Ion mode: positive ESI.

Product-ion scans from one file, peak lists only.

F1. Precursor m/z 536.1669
(281.0498, 999), (282.0562, 31), (415.0388, 244), (503.1005, 46), (522.5982, 176)

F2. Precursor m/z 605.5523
(265.2522, 41), (267.2679, 14), (605.5518, 999)

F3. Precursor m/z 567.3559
(508.2781, 999), (508.2891, 551), (551.3920, 81), (567.3616, 145)

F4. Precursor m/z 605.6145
(265.2522, 999), (267.2679, 339)

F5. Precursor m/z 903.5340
(286.9909, 999), (287.9967, 58)

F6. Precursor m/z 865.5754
(283.0195, 683), (605.5526, 999), (606.5574, 193)

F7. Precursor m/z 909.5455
(286.9909, 999), (287.9967, 58), (909.5400, 473)

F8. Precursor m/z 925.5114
(302.9622, 999), (303.9705, 32), (925.5181, 242)

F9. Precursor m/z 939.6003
(598.4857, 50), (606.5552, 22), (939.5958, 999)

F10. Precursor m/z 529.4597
(184.0735, 999), (185.0753, 40), (504.3456, 31), (511.3885, 342), (522.3567, 114)

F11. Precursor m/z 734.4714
(413.2061, 12), (721.4757, 70), (734.4694, 999)

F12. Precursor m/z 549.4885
(549.4884, 999)

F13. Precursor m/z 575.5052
(237.2225, 24), (265.2507, 19), (575.5042, 999)

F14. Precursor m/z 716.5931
(575.5057, 999)

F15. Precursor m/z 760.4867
(179.9809, 11), (441.2380, 28), (506.2600, 31), (760.4879, 999)

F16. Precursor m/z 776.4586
(760.5133, 33), (762.4889, 78), (776.4626, 999)

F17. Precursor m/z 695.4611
(414.2731, 999), (597.4753, 675), (597.4897, 747), (598.4944, 809), (695.4583, 151)

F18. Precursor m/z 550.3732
(485.2681, 70), (492.3077, 999)

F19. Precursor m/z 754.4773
(179.9809, 365), (237.2154, 43), (441.2380, 911), (506.2600, 999), (576.5026, 49)

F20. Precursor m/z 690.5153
(301.1402, 483), (414.2726, 218), (549.4875, 999), (550.4951, 52), (597.4762, 35), (597.4928, 137)

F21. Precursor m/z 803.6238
(413.2626, 999), (576.5035, 404), (576.5151, 117)

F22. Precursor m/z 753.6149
(184.0755, 999), (184.1098, 63), (185.0774, 81)

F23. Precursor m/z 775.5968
(474.2959, 30), (570.5493, 397), (591.5226, 38), (592.5306, 999), (716.5237, 265), (775.5950, 105)

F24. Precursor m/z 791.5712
(572.5540, 40), (732.4958, 999), (732.5167, 97), (733.4920, 117), (733.5061, 131), (791.5698, 97)

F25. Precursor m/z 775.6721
(474.2948, 36), (570.5490, 446), (592.5311, 999), (716.5232, 223), (732.4958, 36)

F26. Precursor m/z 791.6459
(572.5540, 40), (732.4958, 999), (732.5167, 97), (733.4920, 117), (733.5061, 131)

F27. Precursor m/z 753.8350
(184.0755, 999), (184.1098, 63), (185.0774, 81)

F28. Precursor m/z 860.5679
(184.0766, 54), (464.3104, 145), (594.5296, 42), (717.5333, 31), (732.4922, 999)

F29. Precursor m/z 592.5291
(592.5330, 999)

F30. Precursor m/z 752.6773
(184.0752, 999), (184.1097, 65), (185.0770, 68)

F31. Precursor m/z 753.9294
(184.0752, 999), (184.1097, 65), (185.0770, 68)

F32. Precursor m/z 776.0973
(570.5493, 397), (591.5226, 38), (592.5306, 999), (716.5237, 265)

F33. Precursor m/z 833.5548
(570.5441, 143), (592.5283, 999), (593.5358, 78), (716.5198, 248), (717.5264, 41), (775.5908, 276), (776.6054, 34)

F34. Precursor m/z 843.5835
(570.5441, 143), (592.5283, 999), (593.5358, 77), (716.5198, 248), (717.5264, 41), (775.5908, 276), (776.6054, 34)

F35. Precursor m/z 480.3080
(339.2872, 999)

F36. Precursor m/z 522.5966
(522.5961, 999), (522.6053, 153)

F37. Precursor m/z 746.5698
(184.0745, 999), (184.1094, 46), (185.0767, 50)

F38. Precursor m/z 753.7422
(184.0745, 999), (184.1094, 46), (185.0767, 56)

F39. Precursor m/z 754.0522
(184.0745, 999), (184.1094, 46), (185.0767, 56)

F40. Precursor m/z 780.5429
(570.5486, 394), (591.5242, 33), (592.5306, 999), (716.5244, 287), (732.4932, 48), (775.5938, 113)

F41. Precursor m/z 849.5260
(570.5441, 205), (592.5281, 999), (716.5174, 416), (717.5258, 39), (776.5963, 74)

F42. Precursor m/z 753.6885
(184.0743, 999), (184.1092, 56), (185.0767, 47)

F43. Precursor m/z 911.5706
(511.3838, 301), (570.5533, 271), (593.5415, 443), (732.5001, 42), (776.6009, 999)

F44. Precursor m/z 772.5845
(575.4991, 999)

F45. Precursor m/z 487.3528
(339.2872, 999), (346.3318, 509)

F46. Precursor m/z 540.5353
(540.5343, 999)

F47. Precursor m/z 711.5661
(570.5469, 999), (572.5530, 46)

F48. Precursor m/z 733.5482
(592.5328, 999), (593.5370, 59), (733.5547, 47)

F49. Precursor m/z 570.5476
(301.1375, 632), (564.6078, 110), (570.5422, 999), (570.5541, 314)

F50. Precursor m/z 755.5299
(186.0757, 50), (755.5234, 999), (755.5400, 293)

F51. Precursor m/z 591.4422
(197.0806, 999), (198.0847, 48), (591.4402, 323)

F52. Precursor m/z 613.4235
(613.4222, 999)

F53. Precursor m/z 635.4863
(635.4821, 999)

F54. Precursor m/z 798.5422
(603.5330, 282), (625.5170, 999), (739.4598, 364), (749.5041, 151)

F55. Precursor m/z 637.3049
(581.2369, 999), (637.3020, 98)

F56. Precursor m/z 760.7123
(184.0742, 999), (184.1092, 49), (185.0768, 31)

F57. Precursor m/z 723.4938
(184.0793, 299), (577.5179, 780), (599.5012, 999)

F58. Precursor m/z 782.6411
(577.5190, 388), (599.5027, 999), (723.4921, 220), (724.4999, 51)

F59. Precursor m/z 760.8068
(184.0742, 999), (184.1092, 65), (185.0767, 42)

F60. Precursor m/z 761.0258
(184.0742, 999), (184.1092, 65), (185.0767, 42)

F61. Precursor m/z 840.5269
(578.5209, 67), (599.5031, 999), (723.4908, 425), (723.5173, 84), (724.4996, 32), (782.5629, 541), (783.5765, 42)

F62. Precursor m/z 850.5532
(578.5209, 67), (599.5031, 999), (723.4908, 425), (723.5173, 84), (724.4996, 32), (782.5629, 541), (783.5765, 42)

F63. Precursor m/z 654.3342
(637.3021, 999)

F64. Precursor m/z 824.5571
(605.5398, 291), (626.5352, 999)

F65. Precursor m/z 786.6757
(184.1322, 105), (185.0785, 999), (504.3449, 212), (579.5153, 238), (599.5234, 188), (603.5431, 74), (723.5189, 115)

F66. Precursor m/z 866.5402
(603.5323, 114), (625.5159, 999), (627.5226, 56), (749.5013, 144)

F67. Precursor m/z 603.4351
(282.0522, 999), (283.2675, 66), (496.2669, 293), (551.3500, 225)

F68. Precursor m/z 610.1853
(221.0824, 191), (266.9972, 79), (281.0497, 162), (355.0694, 999), (400.9814, 45), (415.0365, 71)

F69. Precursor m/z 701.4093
(685.4439, 611), (691.5099, 999), (701.4008, 569), (701.4140, 316)

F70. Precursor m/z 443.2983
(413.2673, 999), (443.2966, 309)

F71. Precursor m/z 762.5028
(185.9908, 7), (626.5172, 20), (762.5021, 999)

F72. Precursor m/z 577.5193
(265.2507, 20), (577.5153, 999)

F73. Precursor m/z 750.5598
(265.2531, 999), (601.5052, 536), (625.5181, 786), (626.5093, 668), (685.4554, 163)

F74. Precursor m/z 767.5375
(604.5452, 60), (625.5139, 999), (627.5236, 59)

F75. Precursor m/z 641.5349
(599.4969, 999)

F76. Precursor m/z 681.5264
(523.4691, 42), (607.3881, 999), (681.5282, 854)

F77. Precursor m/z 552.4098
(239.1506, 906), (283.1727, 999)

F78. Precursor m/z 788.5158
(414.2779, 40), (788.5188, 999)

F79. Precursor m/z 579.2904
(302.1396, 39), (566.6212, 364), (568.5619, 999)

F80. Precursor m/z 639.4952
(337.2724, 227), (639.4932, 999)

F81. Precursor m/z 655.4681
(496.2679, 999), (607.3947, 592)

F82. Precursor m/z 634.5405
(283.2611, 564), (337.2732, 999)

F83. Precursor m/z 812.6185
(413.2637, 999), (414.2678, 217)

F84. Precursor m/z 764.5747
(184.0730, 999)

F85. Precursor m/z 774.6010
(184.0730, 999)

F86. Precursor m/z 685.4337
(311.2910, 50), (413.2878, 38), (523.4735, 32), (553.3287, 208), (608.4012, 582), (663.4630, 35), (685.4362, 999)

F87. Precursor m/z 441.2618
(441.2625, 999)

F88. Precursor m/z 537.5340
(496.2709, 999)

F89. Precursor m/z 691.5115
(301.1409, 331), (311.2940, 289), (413.2669, 999), (413.2816, 232), (524.4754, 78), (685.4330, 963), (687.4387, 73), (691.5102, 404)

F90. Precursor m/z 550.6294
(550.6302, 999)

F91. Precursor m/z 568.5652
(563.4536, 25), (568.5662, 999)

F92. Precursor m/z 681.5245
(301.1410, 102), (414.2698, 75), (495.2742, 450), (551.3276, 999), (607.3892, 570), (681.5262, 744)

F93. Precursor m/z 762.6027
(185.0765, 999)

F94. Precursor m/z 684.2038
(207.0314, 130), (221.0841, 221), (266.9969, 68), (281.0503, 107), (341.0189, 999), (355.0706, 361), (400.9851, 47), (413.2685, 114), (429.0896, 432), (430.0902, 234)

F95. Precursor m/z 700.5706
(223.0818, 42), (311.2943, 40), (413.2685, 999), (427.3061, 186), (432.0837, 114), (537.4820, 266), (694.6696, 60)

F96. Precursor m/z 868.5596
(605.5491, 423), (627.5396, 999), (628.5432, 36), (751.5216, 69), (810.5883, 80)

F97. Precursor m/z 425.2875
(385.2883, 17), (425.2878, 999)

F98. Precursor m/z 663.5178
(663.5183, 999)

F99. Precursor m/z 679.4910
(223.0800, 396), (283.0455, 46), (400.9851, 999), (401.9767, 105), (432.0867, 165), (495.2726, 527), (551.3314, 148), (664.5798, 44), (666.5341, 221)

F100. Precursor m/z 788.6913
(184.0738, 999), (185.0755, 39)

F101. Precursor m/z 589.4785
(301.1394, 192), (302.1438, 16), (589.4778, 999)

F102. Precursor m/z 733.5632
(608.3930, 67), (685.4327, 999), (733.5605, 97)

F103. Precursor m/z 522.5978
(522.4548, 6), (522.5971, 999)

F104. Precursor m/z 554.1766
(223.0643, 92), (355.0698, 999)

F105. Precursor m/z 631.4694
(385.2967, 999)

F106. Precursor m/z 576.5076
(567.6282, 673), (570.5647, 365), (576.5097, 999)

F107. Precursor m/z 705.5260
(705.5224, 999), (705.5345, 943)

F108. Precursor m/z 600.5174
(383.3112, 999)

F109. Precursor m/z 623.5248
(239.2331, 999)

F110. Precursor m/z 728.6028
(495.2649, 673), (551.3293, 616), (607.3876, 404), (685.4362, 999), (686.4217, 41), (720.5356, 125)

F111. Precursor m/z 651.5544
(386.2925, 207), (639.6140, 999)

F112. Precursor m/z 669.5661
(312.3003, 580), (496.2688, 999)

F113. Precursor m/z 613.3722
(377.3200, 445), (613.3683, 999)

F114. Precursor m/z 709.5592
(709.5587, 999)

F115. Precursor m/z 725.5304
(551.3288, 951), (607.3871, 504), (607.3990, 345), (664.5276, 36), (685.4338, 999)

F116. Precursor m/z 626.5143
(312.2930, 196), (612.5532, 999)

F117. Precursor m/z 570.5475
(283.2592, 56), (302.1439, 8), (570.5459, 999)

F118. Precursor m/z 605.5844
(299.2562, 520), (346.3312, 999), (347.3458, 31), (570.5438, 412), (570.5601, 248)
